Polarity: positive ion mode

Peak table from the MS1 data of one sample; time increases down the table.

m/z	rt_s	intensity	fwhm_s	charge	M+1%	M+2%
282.907	345	3.9e3	3	-	-	-
416.340	345	3.1e3	3	-	-	-
625.247	345	2.7e3	3	-	-	-
445.339	346	2.8e3	4	1	30	-
255.010	346	2.9e3	11	-	-	-
761.579	346	2.8e3	2	1	42	-
338.075	346	2.7e3	2	-	-	-
219.899	346	3.1e3	9	-	-	-
176.552	346	3.1e3	3	-	-	-
242.282	346	5.2e3	3	1	20	-
337.100	347	8.6e3	3	-	-	-
229.139	347	4.0e3	7	-	-	-
494.323	348	1.2e4	4	1	26	-
266.638	348	3.1e3	4	-	-	-
761.584	348	3.0e3	10	-	-	-
372.309	348	1.5e4	3	1	21	-
282.903	348	4.1e3	4	-	-	-
258.278	348	9.1e3	3	-	-	-
237.002	348	4.4e3	3	-	-	-
304.297	349	1.0e4	3	1	22	-
256.954	349	3.8e3	35	-	-	-
255.942	349	1.2e4	4	-	-	-
147.037	350	4.2e3	12	-	-	-
272.933	350	8.6e3	8	-	-	-
256.299	350	4.8e3	3	-	-	-
391.242	350	4.6e3	7	-	-	-
168.024	351	3.8e3	58	-	-	-
229.142	351	3.6e3	2	-	-	-
511.155	351	1.8e4	4	1	26	5
325.197	351	1.1e4	3	1	16	8
321.263	351	5.8e3	3	-	-	-
786.598	351	3.0e3	26	-	-	-
265.216	352	1.3e4	3	1	18	-
343.246	352	1.1e4	3	1	20	-
527.129	352	1.1e4	4	1	28	11
219.899	352	3.1e3	12	-	-	-
606.551	352	2.7e3	14	-	-	-
279.233	352	5.6e3	4	-	-	-
415.352	353	1.1e4	3	1	26	-
147.034	353	4.3e3	4	-	-	-
133.063	353	3.5e3	47	-	-	-
217.104	353	3.8e3	13	-	-	-
177.949	353	3.1e3	3	-	-	-
236.999	354	4.4e3	9	-	-	-
255.013	354	2.7e3	3	-	-	-
437.191	354	3.3e3	35	-	-	-
359.233	354	3.2e3	3	-	-	-
442.352	355	4.0e3	3	-	-	-
520.336	355	4.0e3	3	-	-	-
291.196	355	5.6e3	3	-	-	-
257.975	356	2.8e3	7	-	-	-
790.553	357	3.3e3	32	-	-	-
255.945	357	1.1e4	9	-	-	-
229.139	357	4.3e3	15	-	-	-
260.638	357	2.7e3	3	-	-	-
398.326	358	1.2e4	3	1	28	-
482.322	358	8.9e3	3	1	26	6
126.994	358	4.5e3	3	-	-	-
257.979	358	2.7e3	4	-	-	-
177.949	358	2.9e3	2	-	-	-
272.936	359	8.2e3	3	-	-	-
502.292	360	1.3e4	4	1	28	9
141.000	360	1.1e4	220	-	-	-
457.399	360	9.0e3	4	1	27	-
761.587	360	3.0e3	8	1	31	-
169.045	360	2.8e3	62	-	-	-
249.918	360	2.9e3	25	-	-	-
313.235	360	2.7e3	9	-	-	-
303.191	360	4.7e3	4	-	-	-
319.159	360	2.7e3	3	-	-	-
188.918	361	1.4e4	2	-	-	-
318.876	361	1.2e4	2	-	-	-
101.950	361	1.1e4	1	-	-	-
375.185	361	1.1e4	2	-	-	-
345.880	361	1.1e4	3	-	-	-
231.907	361	8.0e3	13	-	-	-
192.940	361	5.5e3	2	-	-	-
77.038	361	5.2e3	2	-	-	-
259.988	361	3.5e3	2	-	-	-
382.315	361	3.4e3	1	-	-	-
453.167	361	3.0e3	3	-	-	-
458.869	361	2.8e3	2	-	-	-
255.942	361	1.3e4	9	-	-	-
459.354	361	1.2e4	3	1	24	-
61.008	361	9.1e3	234	-	-	-
176.553	361	3.7e3	14	-	-	-
104.106	361	1.3e4	3	1	7	-
544.339	361	9.7e3	3	1	30	9
279.647	361	9.6e3	3	-	-	-
225.911	361	4.7e3	54	-	-	-
327.077	361	4.5e3	4	-	-	-
291.645	361	3.4e3	3	2	36	-
261.127	361	2.7e3	3	-	-	-
147.034	362	3.9e3	16	-	-	-
290.945	362	3.3e3	16	-	-	-
436.279	363	5.1e3	5	-	-	-
282.903	363	4.6e3	21	-	-	-
125.082	363	4.2e3	3	-	-	-
218.148	364	4.6e3	4	-	-	-
289.153	364	3.1e3	4	-	-	-
330.335	364	7.5e3	3	1	24	-
790.562	364	2.8e3	5	-	-	-
234.040	364	2.7e3	3	-	-	-
236.999	365	4.4e3	20	-	-	-
303.230	365	8.0e3	3	1	24	-
125.085	365	4.6e3	23	-	-	-
225.914	365	4.3e3	3	1	15	-
218.151	366	4.6e3	2	-	-	-
424.340	366	1.0e4	3	1	29	-
235.169	367	6.1e3	3	-	-	-
229.139	368	3.8e3	1	-	-	-
176.553	368	3.3e3	44	-	-	-
454.290	369	3.8e3	4	1	23	-
313.273	369	4.4e3	4	-	-	-
309.202	369	3.0e3	2	-	-	-
365.131	369	2.7e3	1	-	-	-
301.073	369	4.5e3	49	-	-	-
790.560	369	2.9e3	4	-	-	-
319.223	370	5.3e3	5	-	-	-
376.217	370	4.5e3	3	-	-	-
276.650	370	3.7e3	3	-	-	-
317.181	370	1.2e4	3	-	-	-
462.296	370	8.9e3	4	1	24	-
358.204	370	7.5e3	4	-	-	-
342.226	370	5.1e3	4	-	-	-
353.198	370	4.7e3	4	-	-	-
465.147	370	3.7e3	4	1	25	-
515.273	370	3.4e3	3	1	31	-
597.280	370	3.2e3	4	-	-	-
268.660	370	2.7e3	4	-	-	-
518.320	370	2.0e4	3	1	24	-
335.188	370	1.5e4	4	1	20	-
317.177	370	1.1e4	4	1	20	-
580.289	370	8.8e3	3	1	30	-
309.623	370	5.3e3	4	2	30	-
261.219	370	4.4e3	3	-	-	-
496.569	370	3.3e3	2	-	-	-
243.210	370	2.7e3	4	-	-	-
790.554	371	3.1e3	29	-	-	-
231.907	371	5.2e3	11	-	-	-
229.142	372	4.1e3	3	-	-	-
332.326	372	2.9e3	2	-	-	-
282.907	372	4.1e3	4	-	-	-
229.139	372	4.0e3	7	-	-	-
413.266	372	2.9e3	18	-	-	-
272.936	373	6.5e3	8	-	-	-
478.320	374	3.8e3	4	1	38	-
234.040	374	3.3e3	3	-	-	-
606.551	374	2.7e3	25	-	-	-
359.187	374	1.0e4	3	1	25	-
285.221	374	9.2e3	4	1	26	-
343.221	374	4.9e3	4	1	38	-
282.903	374	3.9e3	14	-	-	-
267.210	374	3.0e3	4	-	-	-
796.540	375	1.1e4	3	1	42	11
341.180	375	4.3e3	8	1	23	-
603.532	375	3.0e3	14	-	-	-
305.243	375	2.7e3	5	-	-	-
255.945	376	1.0e4	3	-	-	-
165.044	376	3.9e3	3	-	-	-
329.247	376	3.4e3	3	-	-	-
757.467	376	1.2e4	4	1	39	11
327.231	376	5.5e3	8	-	-	-
256.954	376	3.2e3	14	-	-	-
291.252	376	9.2e3	3	1	19	-
336.310	376	7.8e3	4	1	23	-
125.087	376	4.6e3	3	-	-	-
335.278	377	1.6e4	3	-	-	-
380.336	377	5.2e3	4	-	-	-
436.280	377	4.9e3	3	-	-	-
736.516	377	3.9e3	4	1	47	-
492.239	377	3.6e3	3	-	-	-
729.413	377	3.5e3	4	1	39	-
401.282	377	3.4e3	3	-	-	-
714.441	377	9.5e3	4	1	23	-
476.274	377	5.2e3	3	-	-	-
691.461	377	4.2e3	4	-	-	-
449.195	377	3.4e3	3	1	24	-
147.035	377	3.5e3	6	-	-	-
692.489	378	6.4e3	4	1	41	-
289.177	378	6.7e3	4	2	42	-
177.956	378	5.9e3	5	-	-	-
318.623	378	5.7e3	2	-	-	-
685.386	378	5.5e3	3	1	40	-
664.722	378	5.1e3	3	-	-	-
494.289	378	2.8e3	2	-	-	-
597.279	378	1.9e4	3	1	33	-
301.633	378	1.1e4	4	2	40	-
647.437	378	7.7e3	3	-	-	-
318.117	378	5.7e3	4	-	-	-
259.658	378	5.1e3	3	-	-	-
602.272	378	4.9e3	3	-	-	-
665.252	378	3.8e3	4	1	38	-
557.798	378	3.2e3	3	-	-	-
664.240	378	2.7e3	4	-	-	-
302.634	378	2.7e3	2	-	-	-
534.292	379	1.8e4	3	1	24	-
268.656	379	1.6e4	3	-	-	-
459.246	379	1.5e4	3	-	-	-
603.409	379	1.2e4	4	-	-	-
